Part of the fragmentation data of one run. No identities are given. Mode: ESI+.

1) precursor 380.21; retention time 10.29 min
Mass	Rel. Int.
166.073	25
177.049	23
239.113	25
265.096	24
266.253	28
274.212	31
276.002	27
277.168	64
277.986	45
300.236	35
308.200	23
312.006	35
316.221	37
318.271	34
319.850	28
321.126	47
322.076	155
334.149	154
335.133	39
336.197	95
344.120	212
345.188	40
348.243	83
350.905	20
361.184	29
362.205	999
363.097	130

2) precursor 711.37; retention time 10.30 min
Mass	Rel. Int.
542.139	50
552.767	59
587.154	71
596.100	49
603.469	56
612.139	82
624.364	51
631.309	132
639.219	51
643.584	133
647.394	53
649.335	189
650.430	75
651.609	55
661.075	116
661.998	66
665.297	155
666.375	100
667.190	285
668.112	80
675.002	474
675.553	158
677.055	47
678.930	121
682.417	86
683.564	90
688.540	53
689.551	108
690.195	121
692.868	999
693.407	966
694.335	177
701.585	55
702.157	79
702.713	77
711.378	66

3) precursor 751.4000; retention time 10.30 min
Mass	Rel. Int.
279.247	21
341.234	22
379.340	28
536.059	44
543.414	44
552.172	25
563.299	28
567.073	25
594.327	26
597.048	32
620.193	32
630.262	25
644.924	26
651.780	29
656.912	24
671.102	47
673.184	21
687.821	36
689.349	131
697.328	30
698.039	30
701.934	31
706.463	30
707.248	306
708.149	65
710.276	41
712.481	30
715.277	220
716.504	124
719.128	68
729.274	95
732.382	22
733.162	999
734.063	275
734.850	71
742.109	76

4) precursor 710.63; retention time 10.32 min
Mass	Rel. Int.
357.031	29
399.222	29
525.342	74
536.994	61
541.222	31
556.380	33
582.375	37
583.452	30
587.065	52
593.500	36
621.412	40
624.456	37
629.382	26
630.339	38
632.270	38
648.150	66
649.236	48
652.322	38
655.973	39
657.514	38
665.239	82
666.207	170
667.212	88
674.264	160
675.106	72
676.071	31
678.117	51
679.425	38
681.224	39
683.765	56
687.768	29
692.096	999
692.602	120
693.225	660
698.334	54
701.272	34

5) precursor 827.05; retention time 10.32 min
Mass	Rel. Int.
342.356	56
497.167	37
517.035	40
613.241	56
664.789	47
666.540	67
686.521	57
687.373	37
699.696	47
711.824	41
720.987	42
727.363	43
731.024	46
739.247	42
746.285	50
751.189	35
759.946	95
764.040	141
764.571	50
765.235	123
766.315	76
769.338	39
772.220	46
772.993	36
777.522	56
779.604	64
780.809	187
782.254	123
783.265	126
790.354	88
791.235	93
794.104	47
794.878	65
808.275	999
809.214	959
817.945	68

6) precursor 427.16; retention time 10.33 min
Mass	Rel. Int.
218.955	26
251.165	37
256.022	29
269.126	61
291.206	29
299.212	45
312.089	32
336.265	76
337.135	30
342.318	26
345.025	52
355.119	54
363.149	47
364.268	38
365.324	61
366.206	56
367.122	38
368.320	37
369.142	41
374.126	25
380.309	46
381.145	121
382.182	92
383.025	139
384.120	30
385.438	51
390.209	64
391.099	153
392.107	68
395.035	68
399.004	73
403.701	35
408.287	472
409.138	999
410.076	269
417.650	35

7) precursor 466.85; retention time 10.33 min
Mass	Rel. Int.
323.264	21
327.197	23
368.137	23
376.332	34
379.189	36
386.278	27
386.886	25
401.977	27
403.145	32
404.217	114
405.304	33
405.946	39
407.135	64
407.994	22
413.087	40
420.196	77
421.097	117
422.202	127
423.171	122
424.301	44
430.153	122
431.148	201
432.213	21
434.145	44
435.325	24
436.282	21
438.357	26
448.253	999
449.143	691
450.305	55
457.508	98

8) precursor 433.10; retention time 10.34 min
Mass	Rel. Int.
287.339	20
360.984	25
369.071	24
370.293	34
371.224	48
372.110	21
373.269	42
379.120	21
385.994	41
387.045	53
387.917	60
389.046	93
390.120	28
396.361	23
397.172	128
401.135	28
414.163	199
415.010	999
416.189	77

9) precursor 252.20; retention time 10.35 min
Mass	Rel. Int.
105.015	70
117.016	28
117.948	23
135.967	35
137.031	26
137.978	20
164.120	62
164.960	47
166.164	87
168.191	26
175.087	25
176.078	27
178.126	40
180.043	20
181.093	24
182.235	43
189.212	70
190.203	20
192.110	102
193.008	65
194.136	50
204.063	20
205.024	37
206.153	186
207.011	80
208.163	77
210.125	113
216.038	52
217.033	56
220.056	58
224.146	116
234.135	999
234.989	164
242.893	34

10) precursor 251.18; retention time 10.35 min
Mass	Rel. Int.
111.029	37
116.899	234
135.033	45
173.024	22
174.970	224
178.193	32
179.125	30
191.149	67
192.998	101
195.164	53
205.043	167
206.097	41
207.178	82
208.216	21
208.997	102
216.108	24
218.989	89
222.970	88
232.127	26
233.034	999
234.094	145

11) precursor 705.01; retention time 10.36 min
Mass	Rel. Int.
437.096	32
448.702	40
456.327	42
478.196	25
501.988	42
518.093	26
540.094	28
571.106	50
576.147	60
577.197	26
581.136	27
588.010	55
592.131	34
599.138	44
601.126	38
606.284	46
613.003	50
614.197	27
625.365	29
633.793	28
641.954	27
642.603	53
644.160	38
651.203	28
658.281	29
659.300	51
660.232	140
661.221	110
668.166	159
669.247	340
673.232	32
682.172	52
686.247	707
687.090	999
688.119	190
696.193	45

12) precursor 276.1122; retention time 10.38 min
Mass	Rel. Int.
137.987	43
149.048	25
163.036	23
173.137	21
188.015	50
190.083	63
191.010	37
192.125	29
202.076	72
206.113	37
212.109	30
213.983	24
215.087	36
216.135	51
216.900	27
218.067	99
220.124	76
229.113	30
230.177	142
231.082	63
232.186	184
233.139	31
234.045	44
240.115	29
243.169	47
244.101	94
247.128	32
248.165	71
257.267	68
258.105	999
259.155	130
261.169	47

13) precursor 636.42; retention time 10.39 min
Mass	Rel. Int.
221.071	25
265.133	24
309.326	39
353.140	43
397.211	27
440.948	22
503.335	25
520.144	22
547.217	72
558.073	28
574.191	61
575.367	27
576.270	21
582.163	21
590.144	41
591.173	999
592.265	75
593.213	30
600.212	110
601.109	64
604.080	40
614.081	22
618.173	559
619.158	254
627.076	44

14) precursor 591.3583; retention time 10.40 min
Mass	Rel. Int.
177.009	99
221.157	55
264.944	69
309.246	74
353.140	67
371.390	63
382.181	42
395.116	31
396.930	50
441.332	36
445.294	30
459.225	69
485.124	44
496.923	28
503.181	141
509.038	39
511.344	40
527.077	49
529.168	120
529.841	29
531.241	48
545.300	37
546.192	80
547.105	407
548.169	55
554.459	28
555.085	91
556.057	128
558.943	98
560.036	83
563.146	32
572.340	146
573.156	999
574.049	350
581.674	43
582.181	52

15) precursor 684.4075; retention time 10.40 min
Mass	Rel. Int.
227.028	147
323.241	31
454.273	147
553.283	27
570.213	460
640.303	105
648.234	59
665.221	27
666.326	999
667.365	33

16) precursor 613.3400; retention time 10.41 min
Mass	Rel. Int.
257.069	6
272.120	9
515.286	10
523.046	7
530.830	9
533.462	8
541.013	9
549.058	11
550.998	39
552.148	16
553.487	8
558.974	8
562.908	14
567.015	21
568.238	22
569.247	71
570.118	13
577.060	69
578.139	16
581.059	20
582.277	7
583.178	18
588.781	10
591.830	8
594.535	12
595.167	312
596.142	70
602.826	7
603.923	41
613.333	999

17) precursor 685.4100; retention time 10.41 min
Mass	Rel. Int.
227.034	194
228.175	29
323.212	25
344.046	36
454.262	223
455.225	45
471.055	26
487.174	29
519.382	22
553.176	51
554.202	33
557.265	31
569.784	60
570.313	579
571.240	180
623.187	44
640.443	74
641.340	95
648.310	27
649.274	52
653.081	23
666.339	999
667.319	713
668.238	74

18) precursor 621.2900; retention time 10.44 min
Mass	Rel. Int.
231.104	32
245.105	83
259.037	65
301.179	47
303.121	46
304.095	106
305.139	57
317.221	22
318.153	86
426.212	322
427.310	39
436.093	26
438.243	46
500.388	225
501.246	34
522.950	26
541.141	25
549.264	53
559.307	166
560.275	105
561.167	36
575.176	49
576.345	25
577.321	93
584.385	26
585.242	162
585.970	47
589.048	46
589.816	31
591.628	28
599.030	44
602.303	58
603.197	999
604.169	251
611.744	40
612.839	23

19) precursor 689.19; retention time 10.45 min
Mass	Rel. Int.
482.927	40
500.161	38
516.275	43
527.483	35
558.340	29
573.189	46
574.167	38
580.544	29
585.435	40
600.026	43
604.129	29
607.479	32
608.292	42
611.242	45
616.099	42
621.226	29
626.262	53
627.225	122
628.329	66
630.284	46
635.085	37
636.106	29
640.081	44
643.185	86
644.256	163
645.216	99
648.604	32
652.126	111
653.210	291
653.953	106
667.101	53
669.449	63
670.235	833
671.144	999
672.016	143
679.906	46

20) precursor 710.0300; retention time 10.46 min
Mass	Rel. Int.
316.182	31
416.067	36
462.765	39
538.216	32
576.428	25
577.067	48
582.527	50
593.753	28
604.332	56
619.236	26
621.806	29
630.205	53
633.394	38
638.553	36
646.321	32
647.274	108
648.287	114
649.511	72
655.659	29
657.058	30
664.034	44
665.277	107
666.295	143
673.292	181
674.116	118
675.143	46
677.153	62
677.780	89
678.448	79
687.463	88
690.275	32
691.233	999
692.203	720
693.305	43
700.222	121
701.756	37

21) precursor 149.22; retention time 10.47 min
Mass	Rel. Int.
77.073	135
92.967	607
102.947	58
106.937	383
108.077	140
120.927	999
122.071	63
130.939	753
132.125	403
132.844	99
134.167	20

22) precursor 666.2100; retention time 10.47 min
Mass	Rel. Int.
308.018	29
424.223	61
439.785	32
455.282	28
461.152	32
465.379	72
469.348	29
488.364	43
519.503	49
522.600	34
537.305	27
538.319	39
552.224	30
563.273	31
577.256	34
586.205	59
594.430	39
603.135	40
604.464	122
607.144	30
620.402	41
621.145	87
622.200	222
623.401	33
625.870	32
629.321	61
630.288	248
631.022	96
633.044	27
634.216	146
647.252	399
648.181	999
649.171	221
653.935	51
656.869	85
657.569	46

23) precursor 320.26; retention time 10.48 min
Mass	Rel. Int.
107.063	26
111.081	29
112.000	53
119.066	44
121.040	81
122.981	41
124.070	41
126.102	27
133.098	30
135.101	28
149.121	69
161.207	33
163.146	31
164.147	35
165.018	24
177.062	35
178.139	27
189.036	23
206.110	37
215.127	43
220.060	24
238.194	26
248.199	53
260.124	60
262.146	33
271.139	25
274.172	205
275.083	30
276.276	157
277.073	40
284.055	75
285.133	46
288.152	43
292.064	61
302.166	999
303.070	156

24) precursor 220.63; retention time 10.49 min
Mass	Rel. Int.
133.065	39
135.100	37
147.028	51
148.064	33
149.935	52
150.944	29
159.991	27
161.119	64
162.061	47
164.058	39
165.129	31
173.988	101
176.184	89
177.105	74
178.028	109
179.106	153
188.054	45
190.097	51
192.091	151
193.070	111
202.052	617
203.067	999
204.062	80
206.061	23

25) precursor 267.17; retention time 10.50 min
Mass	Rel. Int.
126.988	692
166.176	31
168.157	28
183.052	25
183.989	24
206.179	53
207.142	42
221.144	191
223.202	43
225.122	24
231.117	41
235.212	22
238.167	39
239.145	22
249.184	999
250.092	31

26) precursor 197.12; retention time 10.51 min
Mass	Rel. Int.
106.931	39
135.023	519
137.003	27
151.043	26
154.934	43
160.982	133
169.007	36
179.011	999
179.997	21

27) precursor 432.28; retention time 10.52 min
Mass	Rel. Int.
248.139	32
262.257	30
283.305	29
292.246	26
314.101	30
315.080	30
342.242	33
344.278	28
346.344	24
350.174	41
351.174	28
355.193	29
358.337	27
360.085	28
368.190	39
369.231	45
370.318	50
371.426	22
372.296	48
373.143	46
374.213	24
378.217	34
379.339	25
386.238	103
387.213	93
388.277	169
389.198	35
396.216	101
397.026	123
400.248	47
404.253	38
405.131	22
414.125	999
415.222	256
416.162	34
423.360	30

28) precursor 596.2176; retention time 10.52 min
Mass	Rel. Int.
364.176	26
451.085	38
468.421	58
478.253	21
482.159	31
491.364	31
498.122	26
505.304	38
508.092	36
515.154	43
522.341	39
523.570	31
524.392	24
527.175	22
534.247	94
535.058	34
536.263	41
537.099	24
541.308	34
542.086	48
543.270	23
550.195	56
551.287	139
552.150	130
553.277	53
560.230	216
561.063	86
564.166	67
573.796	36
576.435	29
577.299	307
578.198	999
579.156	194
586.778	37
587.480	30

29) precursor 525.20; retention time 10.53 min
Mass	Rel. Int.
301.061	21
392.133	26
397.445	22
425.397	22
444.831	25
456.508	22
460.998	46
462.181	31
462.946	30
463.669	49
465.126	28
470.895	36
478.236	25
479.083	95
480.312	73
481.236	111
482.047	23
488.312	42
489.052	139
490.183	23
494.957	25
506.259	154
507.129	999
508.114	129
516.194	44
516.881	29

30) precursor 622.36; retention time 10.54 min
Mass	Rel. Int.
235.109	35
400.909	32
438.412	27
452.029	39
473.322	36
490.211	48
491.200	32
495.407	40
499.494	27
505.251	41
542.136	72
544.159	48
559.614	26
560.172	40
561.103	57
563.411	26
564.283	35
568.083	69
576.196	69
577.502	77
578.292	259
579.252	80
580.079	27
586.303	213
587.017	95
590.369	32
595.429	30
599.151	42
601.321	25
603.288	29
604.157	822
605.182	999
605.919	26
612.700	55
613.219	25
613.820	59

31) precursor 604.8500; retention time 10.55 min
Mass	Rel. Int.
365.163	22
393.361	26
435.331	31
451.516	21
463.421	27
476.302	29
477.214	37
488.727	21
517.402	21
519.447	22
524.477	65
532.438	24
540.068	26
541.215	33
542.155	76
543.212	94
544.330	43
545.486	31
550.318	53
551.255	55
558.208	36
559.050	90
560.184	121
561.168	150
568.104	120
569.037	158
572.174	40
572.795	37
573.336	32
586.163	853
587.182	999
588.025	38
589.789	27
595.202	31
595.756	28
596.412	22

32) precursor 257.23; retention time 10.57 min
Mass	Rel. Int.
114.033	29
114.955	41
197.167	189
198.122	128
214.068	36
215.174	60
239.071	86
240.198	999

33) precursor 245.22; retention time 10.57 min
Mass	Rel. Int.
127.954	76
160.051	320
185.012	21
199.141	41
217.161	36
227.030	192
228.112	999

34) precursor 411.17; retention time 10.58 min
Mass	Rel. Int.
267.193	25
282.277	26
284.218	25
285.059	27
308.318	27
311.079	28
322.303	21
331.259	20
333.140	21
347.024	52
349.108	74
351.264	54
352.213	31
358.132	29
361.047	23
364.273	22
365.135	180
366.142	38
366.979	107
367.733	26
369.180	39
372.964	22
374.422	52
375.248	107
376.026	41
378.302	34
379.339	90
382.997	24
388.272	23
392.171	213
393.101	999
394.209	183
401.654	45
402.339	137

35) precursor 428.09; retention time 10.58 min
Mass	Rel. Int.
240.159	275
269.069	53
282.185	164
285.247	36
287.121	25
300.189	753
301.243	24
327.258	27
340.119	26
345.157	34
345.936	28
347.227	30
348.153	26
351.253	26
364.174	34
365.123	58
366.229	95
368.095	91
369.319	27
374.177	29
375.161	56
380.180	25
381.132	56
382.135	63
383.300	116
384.246	138
385.346	80
391.264	71
392.215	109
392.949	73
395.362	23
396.191	87
400.323	29
409.150	434
410.133	999
411.077	288

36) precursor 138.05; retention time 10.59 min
Mass	Rel. Int.
68.923	35
93.053	44
95.966	999
96.918	185
108.110	24
109.015	42
110.025	505
111.146	34
120.010	488
121.070	241

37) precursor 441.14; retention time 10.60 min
Mass	Rel. Int.
261.267	21
281.103	32
294.971	26
335.244	22
337.259	24
347.156	22
353.254	24
359.137	89
360.419	38
361.177	27
363.205	23
377.064	52
378.159	41
379.180	20
380.103	23
381.036	49
387.249	35
394.174	61
395.058	165
396.211	107
397.193	56
398.048	33
404.348	113
405.146	163
406.153	39
408.119	33
409.066	46
410.382	62
413.305	25
422.270	455
423.111	999
424.198	129
431.755	30
432.337	30
435.876	23

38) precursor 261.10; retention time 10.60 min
Mass	Rel. Int.
124.062	22
146.972	24
183.222	31
187.231	30
189.022	21
197.180	22
200.176	34
201.137	81
202.231	28
203.193	56
205.123	32
214.154	86
215.032	243
216.137	58
217.077	105
218.097	46
219.065	999
229.139	34
230.089	23
231.174	41
231.933	68
233.079	170
242.172	177
243.077	868
244.021	99
245.186	28
261.104	205

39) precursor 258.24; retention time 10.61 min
Mass	Rel. Int.
113.943	32
114.980	62
197.110	200
198.168	171
199.174	36
215.203	39
240.178	999
241.171	254

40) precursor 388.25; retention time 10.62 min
Mass	Rel. Int.
164.045	22
189.978	24
204.166	415
206.106	20
288.172	47
298.185	27
302.275	24
315.173	29
324.094	28
325.056	29
326.240	44
328.105	56
342.214	140
343.373	50
344.290	269
345.218	31
346.254	31
352.333	78
353.048	74
356.304	50
360.195	56
370.157	999
371.277	233
372.051	37

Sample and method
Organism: Spheciospongia vesparium
Acquired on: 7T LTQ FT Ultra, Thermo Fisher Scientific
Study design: Dissolved organic matter in reef seawater was profiled to test how sponge metabolism changes its composition. Seawater entering (inhalant) and exiting (exhalent) two Caribbean sponge species was compared with off reef seawater.
Treatment: inhalant reef water
Material: seawater dissolved organic matter extract
Setting: near-shore hard bottom reef
Method: reverse phase LC, positive ESI, FT-ICR
Project: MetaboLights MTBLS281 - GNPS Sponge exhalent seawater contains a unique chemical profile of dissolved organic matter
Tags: Coral reef sea water
